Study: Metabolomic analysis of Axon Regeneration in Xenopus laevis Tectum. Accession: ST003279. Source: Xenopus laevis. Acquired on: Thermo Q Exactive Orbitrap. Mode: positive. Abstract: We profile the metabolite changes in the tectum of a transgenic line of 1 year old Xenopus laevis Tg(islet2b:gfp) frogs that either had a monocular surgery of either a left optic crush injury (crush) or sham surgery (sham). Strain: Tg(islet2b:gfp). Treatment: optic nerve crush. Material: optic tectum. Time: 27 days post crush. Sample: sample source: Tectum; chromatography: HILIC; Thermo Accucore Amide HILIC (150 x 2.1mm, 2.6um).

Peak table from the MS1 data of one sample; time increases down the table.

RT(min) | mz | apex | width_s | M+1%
2.12 | 465.260 | 9.2e4 | 4 | -
2.12 | 342.211 | 9.2e4 | 4 | -
2.12 | 342.101 | 9.2e4 | 6 | -
2.12 | 220.090 | 9.1e4 | 7 | -
2.12 | 299.305 | 9.0e4 | 4 | -
2.12 | 571.300 | 9.0e4 | 4 | -
2.12 | 330.315 | 8.9e4 | 4 | -
2.12 | 414.214 | 8.9e4 | 4 | -
2.12 | 285.289 | 8.9e4 | 7 | -
2.12 | 119.085 | 8.9e4 | 3 | -
2.12 | 614.446 | 8.8e4 | 4 | -
2.12 | 526.430 | 8.8e4 | 4 | -
2.12 | 228.232 | 8.8e4 | 4 | -
2.12 | 548.363 | 8.7e4 | 4 | -
2.12 | 226.951 | 8.7e4 | 4 | -
2.12 | 303.141 | 8.5e4 | 4 | -
2.12 | 767.454 | 8.5e4 | 5 | -
2.12 | 679.401 | 8.4e4 | 4 | -
2.12 | 625.391 | 8.4e4 | 4 | -
2.12 | 129.139 | 8.4e4 | 5 | -
2.12 | 482.404 | 8.4e4 | 4 | -
2.12 | 633.296 | 8.4e4 | 4 | -
2.12 | 790.550 | 8.3e4 | 4 | -
2.12 | 258.279 | 8.1e4 | 4 | -
2.12 | 460.268 | 8.0e4 | 4 | -
2.12 | 438.378 | 7.9e4 | 4 | -
2.12 | 786.475 | 7.7e4 | 4 | -
2.12 | 636.415 | 7.5e4 | 4 | -
2.12 | 330.227 | 7.4e4 | 4 | -
2.12 | 312.362 | 7.4e4 | 4 | -
2.12 | 186.185 | 7.3e4 | 5 | -
2.12 | 255.156 | 7.3e4 | 6 | -
2.12 | 71.082 | 7.3e4 | 4 | -
2.12 | 101.108 | 7.2e4 | 5 | -
2.12 | 615.325 | 7.2e4 | 4 | -
2.12 | 386.237 | 7.2e4 | 4 | -
2.12 | 592.389 | 7.2e4 | 4 | -
2.12 | 328.320 | 7.1e4 | 8 | -
2.12 | 155.154 | 7.1e4 | 4 | -
2.12 | 296.243 | 7.0e4 | 4 | -
2.12 | 336.274 | 6.8e4 | 8 | -
2.12 | 570.456 | 6.8e4 | 4 | -
2.12 | 659.352 | 6.7e4 | 4 | -
2.12 | 108.081 | 6.7e4 | 6 | -
2.12 | 280.299 | 6.6e4 | 4 | -
2.12 | 635.376 | 6.5e4 | 7 | -
2.12 | 326.216 | 6.4e4 | 4 | -
2.12 | 677.322 | 6.3e4 | 4 | -
2.12 | 506.324 | 6.3e4 | 4 | -
2.12 | 72.489 | 6.3e4 | 4 | -
2.12 | 425.286 | 6.3e4 | 5 | -
2.12 | 785.412 | 6.3e4 | 4 | -
2.12 | 434.266 | 6.3e4 | 4 | -
2.12 | 570.420 | 6.2e4 | 4 | -
2.12 | 512.415 | 6.2e4 | 4 | -
2.12 | 477.342 | 6.1e4 | 4 | -
2.12 | 391.193 | 6.1e4 | 5 | -
2.12 | 150.127 | 6.1e4 | 7 | -
2.12 | 483.164 | 6.0e4 | 4 | -
2.12 | 472.362 | 5.9e4 | 4 | -
2.12 | 94.065 | 5.9e4 | 5 | -
2.12 | 763.378 | 5.8e4 | 4 | -
2.12 | 272.294 | 5.7e4 | 4 | -
2.12 | 120.081 | 5.7e4 | 7 | -
2.12 | 202.180 | 5.6e4 | 7 | -
2.12 | 796.540 | 5.6e4 | 4 | -
2.12 | 222.169 | 5.6e4 | 6 | -
2.12 | 454.373 | 5.4e4 | 4 | -
2.12 | 97.040 | 5.4e4 | 5 | -
2.12 | 137.059 | 5.4e4 | 7 | -
2.18 | 79.990 | 5.1e5 | 4 | -
2.18 | 121.016 | 6.5e4 | 8 | -
2.19 | 168.157 | 2.9e5 | 4 | -
2.21 | 113.107 | 4.7e5 | 3 | -
2.31 | 123.079 | 5.3e5 | 3 | -
2.31 | 81.988 | 3.6e5 | 3 | -
2.31 | 101.108 | 2.0e5 | 4 | -
2.31 | 97.076 | 2.0e5 | 3 | -
2.31 | 285.327 | 1.5e5 | 5 | -
2.31 | 97.040 | 8.5e4 | 5 | -
2.31 | 434.266 | 7.6e4 | 5 | -
2.31 | 394.352 | 7.0e4 | 7 | -
2.31 | 114.066 | 6.2e4 | 5 | -
2.31 | 430.263 | 5.8e4 | 7 | -
2.31 | 659.475 | 5.7e4 | 7 | -
2.33 | 132.003 | 5.9e5 | 3 | -
2.33 | 198.097 | 4.8e5 | 3 | -
2.33 | 90.977 | 4.1e5 | 5 | -
2.33 | 215.125 | 3.0e5 | 3 | -
2.33 | 137.065 | 2.9e5 | 3 | -
2.33 | 172.980 | 2.4e5 | 5 | -
2.33 | 240.967 | 2.0e5 | 7 | -
2.33 | 146.980 | 1.8e5 | 4 | -
2.33 | 173.078 | 1.8e5 | 4 | -
2.33 | 702.395 | 1.5e5 | 3 | -
2.33 | 414.214 | 1.5e5 | 3 | -
2.33 | 136.112 | 1.5e5 | 5 | -
2.33 | 155.118 | 1.2e5 | 4 | -
2.33 | 389.250 | 1.2e5 | 3 | -
2.33 | 139.050 | 1.1e5 | 5 | -
2.33 | 156.042 | 1.0e5 | 7 | -
2.33 | 528.277 | 9.9e4 | 3 | -
2.33 | 244.190 | 9.8e4 | 8 | -
2.33 | 296.243 | 9.8e4 | 3 | -
2.33 | 210.133 | 9.6e4 | 8 | -
2.33 | 719.465 | 9.3e4 | 3 | -
2.33 | 222.170 | 9.2e4 | 5 | -
2.33 | 548.363 | 8.9e4 | 4 | -
2.33 | 697.954 | 8.5e4 | 7 | -
2.33 | 205.191 | 8.2e4 | 8 | -
2.33 | 326.253 | 8.2e4 | 3 | -
2.33 | 330.226 | 7.8e4 | 7 | -
2.33 | 391.193 | 7.8e4 | 4 | -
2.33 | 642.477 | 7.7e4 | 4 | -
2.38 | 340.393 | 6.5e5 | 4 | -
2.38 | 111.092 | 6.4e5 | 4 | -
2.38 | 719.351 | 6.4e5 | 5 | 44
2.38 | 144.982 | 6.4e5 | 5 | -
2.38 | 121.974 | 6.2e5 | 5 | -
2.38 | 300.289 | 6.1e5 | 4 | -
2.38 | 449.286 | 6.0e5 | 5 | -
2.38 | 801.386 | 6.0e5 | 6 | -
2.38 | 560.326 | 5.9e5 | 4 | 29
2.38 | 127.123 | 5.9e5 | 4 | -
2.38 | 330.315 | 5.9e5 | 5 | -
2.38 | 527.273 | 5.9e5 | 4 | -
2.38 | 702.498 | 5.7e5 | 4 | -
2.38 | 133.076 | 5.7e5 | 5 | -
2.38 | 208.118 | 5.6e5 | 4 | -
2.38 | 729.416 | 5.6e5 | 4 | -
2.38 | 338.260 | 5.6e5 | 4 | -
2.38 | 757.360 | 5.5e5 | 5 | -
2.38 | 824.483 | 5.4e5 | 4 | 68
2.38 | 752.514 | 5.4e5 | 4 | 50
2.38 | 723.428 | 5.4e5 | 6 | -
2.38 | 713.334 | 5.4e5 | 5 | 47
2.38 | 746.524 | 5.3e5 | 4 | -
2.38 | 313.320 | 5.3e5 | 4 | -
2.38 | 371.091 | 5.2e5 | 4 | -
2.38 | 742.448 | 5.2e5 | 4 | 34
2.38 | 393.285 | 5.2e5 | 5 | -
2.38 | 182.190 | 5.0e5 | 4 | -
2.38 | 196.206 | 4.9e5 | 4 | -
2.38 | 483.247 | 4.8e5 | 4 | -
2.38 | 302.284 | 4.8e5 | 7 | -
2.38 | 653.334 | 4.7e5 | 4 | -
2.38 | 571.300 | 4.6e5 | 6 | -
2.38 | 233.078 | 4.5e5 | 5 | -
2.38 | 614.446 | 4.5e5 | 4 | -
2.38 | 97.076 | 4.5e5 | 4 | -
2.38 | 465.260 | 4.5e5 | 5 | -
2.38 | 478.292 | 4.5e5 | 4 | -
2.38 | 119.118 | 4.5e5 | 4 | -
2.38 | 697.360 | 4.4e5 | 7 | -
2.38 | 94.065 | 4.4e5 | 12 | -
2.38 | 658.472 | 4.4e5 | 4 | -
2.38 | 258.279 | 4.3e5 | 6 | -
2.38 | 845.412 | 4.3e5 | 6 | -
2.38 | 786.475 | 4.3e5 | 4 | 49
2.38 | 108.081 | 4.3e5 | 10 | -
2.38 | 114.128 | 4.3e5 | 4 | -
2.38 | 625.391 | 4.3e5 | 4 | -
2.38 | 615.326 | 4.2e5 | 5 | -
2.38 | 565.282 | 4.2e5 | 4 | -
2.38 | 359.222 | 4.2e5 | 6 | -
2.38 | 741.386 | 4.1e5 | 6 | -
2.38 | 195.122 | 4.1e5 | 4 | -
2.38 | 239.148 | 4.1e5 | 4 | -
2.38 | 790.550 | 4.1e5 | 4 | -
2.38 | 482.404 | 4.1e5 | 4 | -
2.38 | 625.282 | 4.1e5 | 4 | -
2.38 | 271.274 | 4.0e5 | 4 | -
2.38 | 763.378 | 4.0e5 | 6 | -
2.38 | 398.241 | 4.0e5 | 7 | -
2.38 | 101.108 | 3.9e5 | 5 | -
2.38 | 372.258 | 3.9e5 | 4 | -
2.38 | 745.417 | 3.9e5 | 4 | -
2.38 | 285.289 | 3.9e5 | 4 | -
2.38 | 499.221 | 3.8e5 | 5 | -
2.38 | 336.236 | 3.8e5 | 4 | -
2.38 | 104.105 | 3.8e5 | 10 | -
2.38 | 472.362 | 3.7e5 | 4 | -
2.38 | 356.315 | 3.7e5 | 6 | -
2.38 | 679.402 | 3.7e5 | 6 | -
2.38 | 570.456 | 3.7e5 | 4 | -
2.38 | 122.096 | 3.6e5 | 5 | -
2.38 | 71.082 | 3.6e5 | 4 | -
2.38 | 516.301 | 3.6e5 | 4 | -
2.38 | 280.299 | 3.5e5 | 5 | -
2.38 | 416.284 | 3.5e5 | 4 | -
2.38 | 570.420 | 3.5e5 | 5 | -
2.38 | 773.444 | 3.5e5 | 6 | -
2.38 | 669.417 | 3.5e5 | 4 | -
2.38 | 251.185 | 3.5e5 | 5 | -
2.38 | 635.376 | 3.4e5 | 5 | -
2.38 | 91.054 | 3.3e5 | 4 | -
2.38 | 177.088 | 3.3e5 | 4 | -
2.38 | 286.273 | 3.2e5 | 5 | -
2.38 | 272.294 | 3.2e5 | 4 | -
2.38 | 129.139 | 3.2e5 | 6 | -
2.38 | 115.123 | 3.2e5 | 4 | -
2.38 | 609.308 | 3.2e5 | 4 | -
2.38 | 220.090 | 3.2e5 | 8 | -
2.38 | 659.352 | 3.2e5 | 4 | -
2.38 | 299.305 | 3.2e5 | 4 | -
2.38 | 347.167 | 3.2e5 | 5 | -
2.38 | 581.256 | 3.2e5 | 10 | -
2.38 | 449.348 | 3.1e5 | 4 | -
2.38 | 104.109 | 3.1e5 | 7 | -
2.38 | 195.149 | 3.1e5 | 7 | -
2.38 | 785.413 | 3.1e5 | 7 | -
2.38 | 387.086 | 3.1e5 | 4 | -
2.38 | 591.349 | 3.1e5 | 8 | -
2.38 | 405.260 | 3.1e5 | 8 | -
2.38 | 240.180 | 3.0e5 | 4 | -
2.38 | 303.141 | 3.0e5 | 5 | -
2.38 | 354.409 | 2.9e5 | 4 | -
2.38 | 516.388 | 2.9e5 | 4 | -
2.38 | 834.577 | 2.9e5 | 6 | -
2.38 | 276.268 | 2.9e5 | 4 | -
2.38 | 228.232 | 2.9e5 | 8 | -
2.38 | 460.310 | 2.9e5 | 7 | -
2.38 | 255.156 | 2.8e5 | 7 | -
2.38 | 268.211 | 2.8e5 | 4 | -
2.38 | 158.154 | 2.7e5 | 7 | -
2.38 | 200.237 | 2.7e5 | 6 | -
2.38 | 443.333 | 2.7e5 | 6 | -
2.38 | 504.337 | 2.6e5 | 6 | -
2.38 | 521.255 | 2.6e5 | 4 | -
2.38 | 155.154 | 2.6e5 | 4 | -
2.38 | 796.540 | 2.6e5 | 7 | -
2.38 | 545.244 | 2.6e5 | 5 | -
2.38 | 319.115 | 2.6e5 | 5 | -
2.38 | 363.141 | 2.5e5 | 5 | -
2.38 | 468.388 | 2.5e5 | 4 | -
2.38 | 526.430 | 2.5e5 | 4 | -
2.38 | 242.247 | 2.5e5 | 5 | -
2.38 | 614.482 | 2.5e5 | 4 | -
2.38 | 460.267 | 2.5e5 | 4 | -
2.38 | 336.273 | 2.5e5 | 6 | -
2.38 | 529.271 | 2.5e5 | 5 | -
2.38 | 338.149 | 2.4e5 | 8 | -
2.38 | 592.388 | 2.4e5 | 4 | -
2.38 | 150.128 | 2.4e5 | 7 | -
2.38 | 498.398 | 2.4e5 | 4 | -
2.38 | 506.323 | 2.4e5 | 4 | -
2.38 | 526.394 | 2.3e5 | 9 | -
2.38 | 386.237 | 2.3e5 | 7 | -
2.38 | 400.305 | 2.3e5 | 7 | -
2.38 | 405.052 | 2.3e5 | 5 | -
2.38 | 424.362 | 2.3e5 | 4 | -
2.38 | 807.404 | 2.2e5 | 8 | -
2.38 | 512.414 | 2.2e5 | 4 | -
2.38 | 487.360 | 2.2e5 | 6 | -
2.38 | 438.378 | 2.2e5 | 4 | -
2.38 | 202.180 | 2.1e5 | 10 | -
2.38 | 811.480 | 2.1e5 | 3 | -
2.38 | 67.597 | 2.0e5 | 4 | -
2.38 | 289.140 | 2.0e5 | 9 | -
2.38 | 283.174 | 2.0e5 | 6 | -
2.38 | 556.441 | 2.0e5 | 4 | -
2.38 | 376.356 | 1.9e5 | 7 | -
2.38 | 789.340 | 1.9e5 | 4 | -
2.38 | 474.290 | 1.9e5 | 4 | -
2.38 | 169.170 | 1.9e5 | 6 | -
2.38 | 425.286 | 1.9e5 | 9 | -
2.38 | 429.318 | 1.8e5 | 6 | -
2.38 | 573.296 | 1.8e5 | 7 | -
2.38 | 340.357 | 1.8e5 | 7 | -
2.38 | 480.289 | 1.8e5 | 6 | -
2.38 | 483.164 | 1.7e5 | 7 | -
2.38 | 600.467 | 1.7e5 | 5 | -
2.42 | 457.247 | 5.7e4 | 6 | -
2.44 | 284.327 | 1.6e5 | 4 | -
2.44 | 284.322 | 9.7e4 | 6 | -
2.44 | 296.242 | 5.7e4 | 4 | -
2.51 | 88.112 | 5.3e5 | 4 | -
2.51 | 217.104 | 4.1e5 | 4 | -
2.51 | 203.175 | 2.5e5 | 4 | -
2.51 | 318.278 | 1.7e5 | 4 | -
2.51 | 324.150 | 1.6e5 | 4 | -
2.51 | 317.214 | 1.6e5 | 4 | -
2.51 | 118.123 | 1.5e5 | 4 | -
2.51 | 100.112 | 1.3e5 | 4 | -
2.51 | 340.393 | 1.2e5 | 4 | -
2.51 | 132.102 | 1.1e5 | 5 | -
2.51 | 180.058 | 9.4e4 | 5 | -
2.51 | 270.315 | 8.5e4 | 4 | -
2.51 | 173.078 | 8.3e4 | 5 | -
2.51 | 785.490 | 8.3e4 | 4 | -
2.51 | 273.261 | 7.6e4 | 5 | -
2.51 | 296.294 | 7.6e4 | 4 | -
2.51 | 630.315 | 7.2e4 | 4 | -
2.51 | 543.247 | 6.8e4 | 4 | -
2.51 | 586.289 | 6.5e4 | 4 | -
2.51 | 498.238 | 6.5e4 | 4 | -
2.51 | 330.315 | 6.4e4 | 5 | -
2.51 | 119.085 | 6.4e4 | 4 | -
2.51 | 369.427 | 6.4e4 | 4 | -
2.51 | 336.236 | 6.1e4 | 4 | -
2.51 | 674.342 | 6.0e4 | 5 | -
2.51 | 81.988 | 5.9e4 | 4 | -
2.51 | 868.508 | 5.5e4 | 4 | -
2.66 | 242.284 | 6.5e5 | 4 | 15
2.66 | 141.138 | 6.5e5 | 4 | -
2.66 | 178.072 | 6.4e5 | 4 | -
2.66 | 437.235 | 6.4e5 | 4 | 13
2.66 | 139.123 | 6.3e5 | 4 | -
2.66 | 348.325 | 6.3e5 | 4 | 25
2.66 | 374.341 | 6.2e5 | 4 | 35
2.66 | 116.107 | 6.2e5 | 4 | -
2.66 | 132.102 | 5.9e5 | 4 | -
2.66 | 312.362 | 5.9e5 | 4 | 26
2.66 | 569.313 | 5.9e5 | 4 | 22
2.66 | 566.344 | 5.7e5 | 4 | 31
2.66 | 597.338 | 5.6e5 | 4 | -
2.66 | 488.357 | 5.6e5 | 4 | 33
2.66 | 610.370 | 5.6e5 | 4 | 25
2.66 | 277.104 | 5.6e5 | 5 | -
2.66 | 717.365 | 5.5e5 | 4 | 40
2.66 | 95.061 | 5.5e5 | 4 | -
2.66 | 780.457 | 5.4e5 | 4 | 39
2.66 | 481.261 | 5.3e5 | 4 | -
2.66 | 352.181 | 5.3e5 | 4 | 29
2.66 | 100.112 | 5.3e5 | 4 | -
2.66 | 553.312 | 5.2e5 | 4 | -
2.66 | 654.396 | 5.2e5 | 4 | 33
2.66 | 155.144 | 5.2e5 | 4 | -
2.66 | 314.304 | 5.1e5 | 4 | 18
2.66 | 664.461 | 5.0e5 | 4 | 47
2.66 | 525.287 | 4.9e5 | 4 | -
2.66 | 641.365 | 4.9e5 | 4 | -
2.66 | 761.392 | 4.9e5 | 4 | 46
2.66 | 331.208 | 4.9e5 | 4 | -
2.66 | 154.072 | 4.8e5 | 4 | -
2.66 | 296.294 | 4.8e5 | 4 | -
2.66 | 692.404 | 4.7e5 | 4 | 33
2.66 | 313.198 | 4.6e5 | 4 | -
2.66 | 587.273 | 4.6e5 | 4 | -
2.66 | 270.278 | 4.6e5 | 4 | -
2.66 | 631.299 | 4.5e5 | 4 | -
2.66 | 340.393 | 4.5e5 | 4 | -
2.66 | 198.097 | 4.5e5 | 5 | -
2.66 | 144.982 | 4.4e5 | 5 | -
2.66 | 366.291 | 4.4e5 | 4 | -
2.66 | 312.289 | 4.4e5 | 4 | -
2.66 | 368.351 | 4.4e5 | 4 | -
2.66 | 233.078 | 4.3e5 | 4 | -
2.66 | 613.339 | 4.2e5 | 4 | 26
2.66 | 91.054 | 4.2e5 | 4 | -
2.66 | 736.431 | 4.1e5 | 4 | 39
2.66 | 324.150 | 4.1e5 | 4 | -
2.66 | 175.001 | 4.0e5 | 4 | -
2.66 | 153.138 | 4.0e5 | 4 | -
2.66 | 388.393 | 4.0e5 | 4 | 31
2.66 | 313.320 | 3.9e5 | 4 | 19
2.66 | 270.315 | 3.9e5 | 4 | 2
2.66 | 657.365 | 3.9e5 | 4 | 29
2.66 | 159.027 | 3.9e5 | 4 | -
2.66 | 698.422 | 3.9e5 | 4 | 46
2.66 | 215.125 | 3.9e5 | 4 | -
2.66 | 212.149 | 3.7e5 | 4 | -
2.66 | 805.417 | 3.7e5 | 4 | -
2.66 | 130.159 | 3.7e5 | 4 | -
2.66 | 300.289 | 3.7e5 | 4 | -
2.66 | 648.378 | 3.6e5 | 4 | -
2.66 | 493.312 | 3.6e5 | 4 | -
2.66 | 340.320 | 3.6e5 | 4 | -
2.66 | 282.190 | 3.5e5 | 4 | -
2.66 | 824.483 | 3.5e5 | 4 | 38
2.66 | 522.318 | 3.5e5 | 4 | 26
2.66 | 509.286 | 3.4e5 | 5 | -
2.66 | 537.338 | 3.4e5 | 4 | -
2.66 | 132.003 | 3.4e5 | 4 | -
2.66 | 675.325 | 3.4e5 | 6 | -
2.66 | 195.122 | 3.4e5 | 4 | -
2.66 | 685.391 | 3.3e5 | 4 | -
2.66 | 208.118 | 3.3e5 | 4 | -
2.66 | 119.118 | 3.2e5 | 4 | -
2.66 | 180.059 | 3.2e5 | 5 | -
2.66 | 338.260 | 3.2e5 | 4 | -
2.66 | 449.286 | 3.2e5 | 4 | -
2.66 | 251.185 | 3.1e5 | 5 | -
2.66 | 344.211 | 3.1e5 | 4 | 37
2.66 | 701.391 | 3.1e5 | 4 | 41
2.66 | 127.123 | 3.1e5 | 4 | -
2.66 | 285.327 | 3.0e5 | 4 | -
2.66 | 543.247 | 3.0e5 | 4 | -
2.66 | 271.274 | 3.0e5 | 4 | -
2.66 | 371.091 | 3.0e5 | 4 | -
2.66 | 285.289 | 2.9e5 | 4 | -
2.66 | 87.092 | 2.9e5 | 4 | -
2.66 | 868.509 | 2.8e5 | 4 | 37
2.66 | 330.199 | 2.8e5 | 4 | -
2.66 | 604.352 | 2.8e5 | 4 | 30
2.66 | 81.045 | 2.8e5 | 4 | -
2.66 | 111.092 | 2.8e5 | 4 | -
2.66 | 708.488 | 2.8e5 | 4 | 45
2.66 | 119.085 | 2.7e5 | 4 | -
2.66 | 444.331 | 2.7e5 | 4 | 38
